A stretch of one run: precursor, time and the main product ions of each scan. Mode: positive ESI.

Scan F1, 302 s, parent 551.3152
High (above 50% of base peak): 551.3170 / 549.2964
Low (below 15%): 140.0698 / 435.1956 / 531.2834 / 535.3284 / 391.2091 / 491.2720 / 335.1790 / 333.1661 / 281.1346 / 351.1852 / 367.2121 / 207.0976 / 225.1118 / 265.1423 / 336.1894 / 536.3236 / 121.0635 / 125.0949 / 419.2343 / 131.0816 / 147.1191

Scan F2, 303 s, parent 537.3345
High (above 50% of base peak): 537.3357 / 535.2942
Low (below 15%): 249.1455 / 419.2393 / 534.3076 / 251.1283 / 517.3029 / 231.1374 / 477.2822 / 319.1898 / 379.2081 / 262.9207 / 140.0686 / 233.1108 / 395.1879 / 421.2180 / 464.2551 / 187.1107 / 199.0677 / 477.2425 / 175.1161 / 295.1506 / 337.1643

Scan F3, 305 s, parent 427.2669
High (above 50% of base peak): 427.2658
Mid (15-50%): 425.2522
Low (below 15%): 425.2139 / 135.0797 / 123.0811 / 187.1100 / 153.0892 / 137.0936 / 101.0613

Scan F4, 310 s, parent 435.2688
High (above 50% of base peak): 435.2714
Mid (15-50%): 433.2189 / 433.2563
Low (below 15%): 319.1498 / 335.1820 / 417.2657 / 432.3472 / 251.1208 / 320.1567 / 139.0757 / 377.2275 / 375.2133 / 377.1894 / 125.0956 / 227.1324 / 171.1038 / 165.0883 / 124.0876 / 186.0321 / 417.2223 / 167.0684 / 177.0886 / 418.2683 / 137.0622 / 95.0854 / 263.1141 / 433.3465 / 347.2189

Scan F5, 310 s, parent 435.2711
High (above 50% of base peak): 435.2700
Mid (15-50%): 433.2182
Low (below 15%): 433.2558 / 319.1507 / 335.1812 / 377.1929 / 377.2303 / 361.1660 / 320.1534 / 432.2058 / 419.2737 / 165.0916 / 144.0435 / 418.2203 / 204.0464 / 418.2630 / 264.1256 / 249.1468 / 251.1246 / 155.1064 / 213.1088 / 417.2638 / 419.2220 / 157.1083 / 124.0892 / 151.0740 / 379.1625

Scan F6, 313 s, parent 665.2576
High (above 50% of base peak): 665.2584
Mid (15-50%): 622.0290
Low (below 15%): 663.3390 / 623.0267 / 663.4152 / 501.1456 / 191.0723 / 339.1390 / 603.3696 / 279.1536

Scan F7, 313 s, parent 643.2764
High (above 50% of base peak): 181.0493
Low (below 15%): 182.0521 / 199.0571 / 602.0192 / 325.0937 / 343.1091 / 155.0737 / 640.3812 / 640.3295 / 200.0634 / 641.3821 / 153.0885 / 641.2214 / 475.2659 / 236.0985 / 107.0476 / 326.0790 / 191.0679 / 639.9828 / 643.2708

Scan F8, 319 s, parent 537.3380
High (above 50% of base peak): 535.3246 / 537.3387
Low (below 15%): 477.2555 / 419.2398 / 419.2006 / 534.2836 / 177.0564 / 517.3192 / 349.2003 / 140.0646 / 309.1680 / 249.1450 / 161.0951 / 379.2071 / 393.1891 / 191.1077 / 293.2101 / 355.1137 / 517.2765 / 367.1603 / 519.3112 / 225.1102 / 167.0690 / 209.1541 / 319.1510 / 245.1310 / 293.1763 / 421.2449

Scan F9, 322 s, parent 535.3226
High (above 50% of base peak): 535.3215
Mid (15-50%): 533.3043 / 533.2767
Low (below 15%): 419.2476 / 517.3140 / 379.2067 / 461.2500 / 519.3270 / 251.1284 / 335.1828 / 295.1564 / 477.2541 / 419.2084 / 155.1054 / 262.9236 / 267.1587 / 151.0699 / 249.1515 / 310.1714 / 377.1865 / 420.2080 / 351.1747 / 393.1886 / 532.2993 / 194.9368 / 123.0792 / 207.1037 / 335.1451

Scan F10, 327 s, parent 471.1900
High (above 50% of base peak): 471.1910 / 301.0952 / 263.0797 / 245.0705
Mid (15-50%): 227.0589 / 283.0850 / 319.1086 / 209.0477
Low (below 15%): 246.0778 / 302.0998 / 469.2703 / 227.1268 / 415.1595 / 228.0643 / 245.1350 / 468.2995 / 123.0800 / 241.0752 / 264.0857 / 179.0725 / 469.2364 / 259.0829 / 468.2664 / 191.0395 / 357.1334 / 453.1847 / 209.1154 / 228.1331

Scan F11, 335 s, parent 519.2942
High (above 50% of base peak): 519.2987
Mid (15-50%): 517.2768 / 517.3107
Low (below 15%): 501.2942 / 447.2368 / 140.0678 / 363.2098 / 107.0857 / 293.1313 / 181.0467 / 475.2732 / 403.2109 / 114.9180 / 459.2348

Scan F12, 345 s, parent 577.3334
High (above 50% of base peak): 577.3354 / 575.3193
Mid (15-50%): 463.2666
Low (below 15%): 461.2534 / 437.2526 / 377.1934 / 521.3080 / 363.2173 / 436.2285 / 143.1118 / 319.1900 / 574.3137 / 403.2038 / 173.0952 / 361.2012 / 519.2908 / 335.1762 / 435.2300 / 133.1013 / 127.0730 / 405.2288 / 523.3215 / 167.0731 / 503.2950 / 393.1916 / 561.3436 / 419.2401 / 435.2094

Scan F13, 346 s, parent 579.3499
High (above 50% of base peak): 579.3470 / 577.3335
Mid (15-50%): 463.2661
Low (below 15%): 576.3240 / 521.3140 / 335.1806 / 461.2485 / 363.2148 / 561.3365 / 421.2514 / 249.1439 / 519.2983 / 522.3165 / 193.1185 / 221.1158 / 419.2428 / 125.0945 / 233.1116 / 250.1546 / 377.2353 / 279.1604 / 437.2495 / 153.0887 / 379.2448 / 477.2870 / 225.1114 / 503.2623 / 421.2117

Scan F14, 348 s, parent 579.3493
High (above 50% of base peak): 577.3346 / 579.3478
Mid (15-50%): 463.2670 / 363.2140 / 437.2527
Low (below 15%): 521.3082 / 379.2115 / 576.3385 / 559.3134 / 464.2653 / 193.1201 / 421.2567 / 377.2277 / 335.1837 / 419.2382 / 383.2260 / 353.1993 / 435.2197 / 435.2537 / 519.2940 / 505.2878 / 520.2963 / 127.0763 / 523.3230 / 121.1000 / 461.2668 / 95.0849 / 179.1052

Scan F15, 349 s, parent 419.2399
High (above 50% of base peak): 419.2392
Low (below 15%): 417.2570 / 417.2217 / 171.1021 / 401.2317 / 153.0891 / 233.1129 / 277.1394 / 121.1005

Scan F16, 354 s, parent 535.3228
High (above 50% of base peak): 533.3070 / 535.3224
Mid (15-50%): 419.2407
Low (below 15%): 249.1440 / 475.2636 / 184.0754 / 309.1655 / 532.3044 / 377.1966 / 307.1534 / 235.0918 / 477.2750 / 251.1234 / 127.0749 / 515.3062 / 379.2042 / 417.2275 / 518.3199 / 333.2039 / 393.2273 / 420.2455 / 137.0554 / 532.2632 / 335.1833 / 171.1002 / 191.1051 / 193.1172 / 237.1137

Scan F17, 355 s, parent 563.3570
High (above 50% of base peak): 563.3557 / 561.3394
Low (below 15%): 447.2700 / 227.1264 / 505.3149 / 560.3325 / 421.2524 / 291.1890 / 153.0930 / 251.1250 / 445.2536 / 193.1190 / 449.2463 / 560.3006 / 349.1839 / 245.1382 / 405.2459 / 123.0428 / 217.1447 / 419.2471 / 379.2432 / 167.1073 / 375.2097 / 465.2403 / 415.2359 / 463.2628 / 361.2000 / 293.1340

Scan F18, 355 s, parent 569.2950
High (above 50% of base peak): 569.2935 / 566.3734
Mid (15-50%): 567.3582 / 381.1875 / 251.1233
Low (below 15%): 567.3135 / 409.1814 / 382.1856 / 395.2057 / 97.1029 / 227.1246 / 171.1024 / 125.0951 / 451.2167 / 437.2134 / 379.2078 / 197.0750 / 183.1013 / 411.1816 / 233.1154 / 131.0874 / 143.1152 / 147.1161 / 177.0538 / 335.1873 / 127.1106 / 267.1165 / 275.2108

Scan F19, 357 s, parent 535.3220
High (above 50% of base peak): 535.3257 / 533.3088
Low (below 15%): 309.1675 / 393.2289 / 335.1822 / 533.3718 / 165.0895 / 417.2293 / 475.2653 / 123.0410 / 123.0786 / 193.1203 / 532.2925 / 97.0636 / 419.2408 / 137.0630 / 151.1098 / 184.0722 / 251.1251 / 375.2130 / 532.3332 / 125.0956 / 433.2589 / 249.1433 / 250.1565 / 307.1563 / 333.1976 / 191.1016

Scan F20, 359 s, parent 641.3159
High (above 50% of base peak): 641.3105
Mid (15-50%): 639.3290
Low (below 15%): 437.2160 / 638.3558 / 453.2127 / 211.0931 / 143.1046 / 602.0290 / 227.1282 / 439.2203 / 580.3148 / 251.1283 / 595.3163 / 197.0783 / 95.0511 / 451.1945 / 191.1006 / 205.1193 / 413.2016

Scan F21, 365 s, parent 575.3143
High (above 50% of base peak): 575.3151 / 573.3088
Mid (15-50%): 461.2508 / 227.1249 / 171.1035 / 193.1194 / 377.1885 / 361.1976 / 125.0944 / 213.1121 / 435.2372 / 463.2662 / 419.2354 / 391.2066
Low (below 15%): 363.2150 / 151.0728 / 199.0963 / 313.1829 / 417.2175 / 459.2470 / 245.1432 / 309.1732 / 221.1164 / 275.1254 / 379.2079 / 143.1058 / 127.0772 / 403.2154

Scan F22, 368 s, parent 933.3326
High (above 50% of base peak): 933.3304
Low (below 15%): 739.2657 / 177.0553 / 740.2790 / 563.2307

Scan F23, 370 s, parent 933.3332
High (above 50% of base peak): 933.3337
Low (below 15%): 739.2784 / 564.2235 / 525.2981 / 740.2675 / 644.0103

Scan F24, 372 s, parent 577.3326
High (above 50% of base peak): 577.3320 / 575.3181
Mid (15-50%): 363.2126 / 419.2412 / 435.2364
Low (below 15%): 463.2661 / 461.2475 / 521.3071 / 171.1009 / 227.1292 / 519.2953 / 375.2136 / 249.1469 / 361.1950 / 193.1229 / 151.0779 / 265.1361 / 575.2268 / 379.2068 / 335.1819 / 437.2573 / 459.2365 / 460.2755 / 561.3262 / 365.1958 / 475.2598 / 559.3530 / 462.2625

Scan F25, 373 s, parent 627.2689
High (above 50% of base peak): 624.0323 / 627.2693
Mid (15-50%): 227.1277 / 439.1626 / 453.1776 / 457.1748 / 625.0385
Low (below 15%): 245.0686 / 440.1622 / 542.0117 / 213.1120 / 263.0803 / 249.0649 / 625.3297 / 227.0551 / 301.0974 / 471.1886 / 458.1761 / 623.0347 / 479.9942 / 624.3469 / 125.0945 / 401.1456 / 560.0261 / 454.1892 / 455.2287 / 290.9289 / 231.0545

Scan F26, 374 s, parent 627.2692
High (above 50% of base peak): 624.0333
Mid (15-50%): 627.2673 / 439.1653 / 457.1725 / 227.1263
Low (below 15%): 625.0377 / 625.3416 / 624.3054 / 440.1703 / 471.1891 / 453.1740 / 542.0096 / 263.0821 / 623.0321 / 213.1136 / 457.9889 / 560.0229 / 479.9949 / 245.0702 / 477.9927 / 125.0959 / 249.0619 / 228.1240 / 383.1368 / 622.0312 / 458.1736 / 245.1369 / 454.1900

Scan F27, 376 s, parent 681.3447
High (above 50% of base peak): 681.3461
Mid (15-50%): 679.3603
Low (below 15%): 493.2413 / 184.0734 / 227.1264 / 140.0675 / 437.2149 / 135.0782 / 678.3812 / 209.1171 / 645.2944 / 367.2056 / 161.1331 / 678.3049 / 283.1660 / 333.2061 / 449.2567 / 419.2438

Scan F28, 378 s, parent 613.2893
High (above 50% of base peak): 425.1861 / 613.2900
Mid (15-50%): 453.1776 / 227.1281 / 611.3356 / 426.1913 / 301.0963
Low (below 15%): 245.0684 / 263.0794 / 283.0846 / 443.1969 / 454.1823 / 415.1624 / 387.2394 / 228.1300 / 227.0580 / 125.0945 / 455.1913 / 610.3237 / 471.1916 / 171.1055 / 381.1897 / 397.1575 / 302.1030 / 319.1103 / 213.1081 / 387.1651 / 285.1064

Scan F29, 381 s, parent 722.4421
High (above 50% of base peak): 437.1938 / 722.4483
Mid (15-50%): 438.2001
Low (below 15%): 227.1306 / 290.2104 / 719.4064 / 415.2304 / 439.2022 / 245.1410 / 184.0732 / 720.3929 / 313.1562 / 153.0890 / 720.4530 / 552.3594 / 407.1931 / 209.1192 / 361.2278 / 534.3375 / 125.0954 / 189.1083

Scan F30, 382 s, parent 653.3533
High (above 50% of base peak): 653.3506 / 437.1927 / 651.3676
Mid (15-50%): 438.1994
Low (below 15%): 650.3552 / 465.2464 / 227.1278 / 335.1820 / 493.2366 / 651.2770 / 191.1058 / 439.2016 / 521.1469 / 193.1208 / 267.1207 / 171.1034 / 135.0826 / 309.1685 / 445.2204

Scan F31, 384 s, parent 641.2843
High (above 50% of base peak): 641.2829 / 453.1800 / 227.1286
Mid (15-50%): 471.1895 / 263.0791 / 454.1853 / 245.0704
Low (below 15%): 415.1641 / 227.0603 / 228.1317 / 397.1564 / 437.1956 / 639.3488 / 472.1978 / 301.0948 / 638.3779 / 171.1002 / 455.1899 / 264.0815 / 285.1010 / 283.0828 / 623.2763 / 473.1916 / 125.0943 / 284.0944 / 438.1932 / 457.1769 / 439.1980

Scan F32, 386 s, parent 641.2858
High (above 50% of base peak): 227.1264 / 641.2866 / 453.1795
Mid (15-50%): 471.1882 / 639.3425 / 125.0958 / 209.1172 / 245.0704 / 454.1836 / 263.0802 / 227.0610 / 415.1643 / 638.3789
Low (below 15%): 301.0959 / 472.1920 / 171.1015 / 189.1115 / 397.1532 / 135.0798 / 228.1292 / 416.1698 / 193.0870 / 435.2384 / 251.1234 / 415.2332 / 225.1099 / 453.2414 / 285.1034

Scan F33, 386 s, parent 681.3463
High (above 50% of base peak): 681.3455
Mid (15-50%): 493.2387
Low (below 15%): 679.3735 / 437.2136 / 679.4573 / 267.1178 / 494.2477 / 227.1262 / 438.2141 / 678.4564 / 189.1129 / 678.3837 / 140.0687 / 249.1117 / 283.1584 / 213.1141 / 209.1168 / 225.1107 / 125.0949 / 211.0930 / 678.3160 / 421.2166

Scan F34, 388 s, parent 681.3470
High (above 50% of base peak): 681.3463
Mid (15-50%): 493.2386 / 679.3736 / 679.4528
Low (below 15%): 227.1299 / 679.3237 / 267.1201 / 437.2080 / 678.4058 / 677.4059 / 184.0699 / 678.3616 / 171.1001 / 123.0412 / 189.1273 / 163.1142 / 141.0903 / 451.1936 / 385.2299 / 137.0590 / 283.0897 / 563.3652 / 209.1181 / 494.2386

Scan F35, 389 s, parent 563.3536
High (above 50% of base peak): 563.3544 / 561.3400
Low (below 15%): 447.2688 / 505.3108 / 421.2562 / 560.3292 / 506.3218 / 445.2555 / 321.1964 / 307.1908 / 363.2130 / 449.2463 / 449.2931 / 298.8935 / 217.1455 / 361.2407 / 227.1298 / 463.2740 / 135.0816 / 349.1967 / 407.2098 / 145.0832 / 560.2756 / 364.2131 / 415.1813

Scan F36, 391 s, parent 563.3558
High (above 50% of base peak): 561.3389 / 563.3545
Mid (15-50%): 447.2722 / 421.2570
Low (below 15%): 560.3256 / 363.2169 / 505.3137 / 166.0953 / 503.2924 / 345.2031 / 361.1960 / 448.2722 / 307.1451 / 277.1758 / 449.2497 / 445.2578 / 361.2441 / 419.2047 / 423.2558 / 362.2027 / 95.0849 / 333.2087 / 193.1216 / 267.1681 / 140.0687 / 285.1374 / 163.1103 / 291.1975

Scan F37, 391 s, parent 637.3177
High (above 50% of base peak): 637.3185
Mid (15-50%): 635.3738 / 449.2118
Low (below 15%): 419.2470 / 634.3651 / 423.2014 / 437.2069 / 335.1851 / 450.2096 / 211.0936 / 463.2179 / 467.2277 / 171.0976 / 165.0883 / 433.2624 / 415.2318 / 279.0916 / 251.1247 / 387.2498 / 373.2000 / 125.0994 / 137.0553 / 449.2646 / 452.2403

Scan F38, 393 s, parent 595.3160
High (above 50% of base peak): 595.3102 / 593.3270
Mid (15-50%): 407.2094 / 227.1297
Low (below 15%): 592.3605 / 377.1840 / 275.1223 / 228.1322 / 181.0849 / 592.3263 / 455.2279 / 265.1374 / 293.1684 / 195.1002 / 535.2910 / 123.0806 / 353.2266 / 195.1353 / 233.1177 / 435.2705 / 409.2060 / 307.1888 / 347.2216 / 423.2251 / 211.0911 / 163.0730 / 435.2369 / 83.0469

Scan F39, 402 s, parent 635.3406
High (above 50% of base peak): 635.3406
Mid (15-50%): 633.3609
Low (below 15%): 249.1091 / 447.2372 / 419.2398 / 475.2277 / 409.2191 / 141.0909 / 632.3580 / 633.4302 / 353.2052 / 183.1020

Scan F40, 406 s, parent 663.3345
High (above 50% of base peak): 663.3340
Mid (15-50%): 475.2297 / 249.1099
Low (below 15%): 437.2144 / 661.3508 / 661.3879 / 227.1284 / 476.2390 / 171.1025 / 438.2130 / 250.1105 / 622.0233 / 660.3787 / 211.0983 / 415.2322 / 474.2855 / 493.2450 / 155.1044 / 347.2208 / 545.2744 / 167.1041 / 193.1171 / 547.2921 / 345.1748 / 403.2391 / 381.1969 / 435.2011 / 149.0923

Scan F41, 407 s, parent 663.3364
High (above 50% of base peak): 663.3349
Mid (15-50%): 249.1088 / 475.2293
Low (below 15%): 437.2123 / 661.3879 / 438.2151 / 622.0287 / 227.1295 / 250.1138 / 660.3410 / 189.1093 / 211.0983 / 476.2302 / 163.1160 / 141.0907 / 363.1628 / 145.0986 / 149.0924 / 177.1294 / 228.1297 / 171.1019 / 165.0927 / 125.0971 / 623.0372 / 503.2906 / 447.2575 / 349.1981 / 351.2434

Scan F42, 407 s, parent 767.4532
High (above 50% of base peak): 767.4542
Low (below 15%): 765.4357 / 579.3500 / 437.2176 / 227.1289 / 764.4264 / 353.2313 / 438.2180 / 251.1242 / 171.1019 / 189.1185 / 580.3519 / 609.3143 / 123.0428 / 151.1100 / 228.1316 / 137.0912 / 351.2122 / 367.1728 / 437.1198 / 565.3033 / 664.4223 / 145.0984 / 241.1148 / 748.4257

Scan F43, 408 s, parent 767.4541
High (above 50% of base peak): 767.4528
Mid (15-50%): 765.4382
Low (below 15%): 579.3502 / 437.2163 / 227.1240 / 764.3968 / 764.4485 / 353.2316 / 593.3372 / 609.3336 / 749.4447 / 153.0898 / 415.2313 / 438.2094 / 191.1432 / 580.3570 / 173.1311 / 123.0426 / 581.3134 / 228.1339 / 409.2466 / 455.2167

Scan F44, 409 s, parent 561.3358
High (above 50% of base peak): 561.3419
Mid (15-50%): 559.3242 / 227.1266
Low (below 15%): 189.1116 / 171.1061 / 235.1290 / 245.1368 / 193.1177 / 421.2533 / 377.2294 / 97.1008 / 445.2546 / 503.3007 / 558.3159 / 443.2453 / 501.2885 / 489.2751 / 319.1825 / 157.0844 / 125.0961 / 463.2826 / 335.1833 / 257.1533 / 545.3523 / 558.3803 / 249.1451 / 447.2267 / 505.3142

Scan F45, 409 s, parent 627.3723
High (above 50% of base peak): 624.0336
Mid (15-50%): 625.3158 / 625.0352 / 624.3405 / 227.1285
Low (below 15%): 171.1015 / 542.0107 / 125.0979 / 623.0317 / 189.1152 / 438.2126 / 437.2150 / 397.2253 / 436.2396 / 415.2296 / 209.1172 / 477.9963 / 609.3167 / 627.3785 / 479.9914 / 425.2557 / 560.0250 / 452.2298 / 439.2699 / 211.0919 / 228.1278 / 415.9725 / 609.3630

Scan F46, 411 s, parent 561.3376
High (above 50% of base peak): 561.3406 / 559.3223
Low (below 15%): 245.1391 / 447.2741 / 419.2375 / 227.1246 / 505.3295 / 387.2110 / 137.0940 / 377.1971 / 503.3030 / 125.0919 / 277.1766 / 143.1049 / 363.2183 / 403.2492 / 504.3106 / 213.1050 / 305.2090 / 379.2162 / 443.2409 / 351.2080 / 359.1832 / 501.2794

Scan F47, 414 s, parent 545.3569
High (above 50% of base peak): 545.3597
Mid (15-50%): 543.3300
Low (below 15%): 527.2700 / 227.1294 / 109.0652 / 109.0996 / 329.2562

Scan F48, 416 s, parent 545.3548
High (above 50% of base peak): 545.3567
Mid (15-50%): 543.3298
Low (below 15%): 543.2841 / 171.1010 / 433.2580 / 213.1136 / 429.2605 / 227.1280 / 487.3036 / 293.2194 / 317.1722 / 140.0672 / 191.1003 / 391.2117 / 224.9387 / 97.0639

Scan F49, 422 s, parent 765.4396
High (above 50% of base peak): 765.4379
Mid (15-50%): 763.4202
Low (below 15%): 227.1266 / 577.3309 / 762.4495 / 453.1821 / 578.3391 / 762.4223 / 351.2155 / 189.1115 / 211.0932 / 107.0848 / 137.0624 / 595.3391 / 277.1786 / 98.0669 / 171.1009 / 123.1151 / 294.2163 / 579.3459 / 610.3374 / 169.0865

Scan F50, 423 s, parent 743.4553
High (above 50% of base peak): 227.1272
Mid (15-50%): 415.2297 / 397.2230 / 189.1113 / 125.0952 / 740.4676 / 741.4379 / 740.4180
Low (below 15%): 569.3246 / 171.1018 / 741.4013 / 437.2512 / 399.2366 / 291.1960 / 293.2061 / 741.3538 / 275.1980 / 552.3203 / 257.1894 / 439.2717 / 537.3492 / 123.0819 / 707.4415 / 229.1313 / 167.1055 / 228.1332 / 520.3395 / 581.3224

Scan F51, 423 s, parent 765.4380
High (above 50% of base peak): 765.4378
Low (below 15%): 763.4323 / 227.1283 / 577.3335 / 351.2188 / 762.4129 / 763.5013 / 211.0955 / 437.2150 / 213.1170 / 579.3162 / 171.1004 / 353.2242 / 209.1183 / 535.3260 / 367.2070 / 453.1872 / 561.3414 / 609.3254 / 578.3412 / 438.2299

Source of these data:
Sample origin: Homo sapiens
Acquired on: maXis
Study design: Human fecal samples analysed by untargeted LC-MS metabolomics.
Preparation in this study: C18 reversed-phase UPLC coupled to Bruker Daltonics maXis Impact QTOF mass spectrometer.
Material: feces
Method: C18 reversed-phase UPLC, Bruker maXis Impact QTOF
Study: ONR - Human- QTOF
Tags: human, fecal
MassIVE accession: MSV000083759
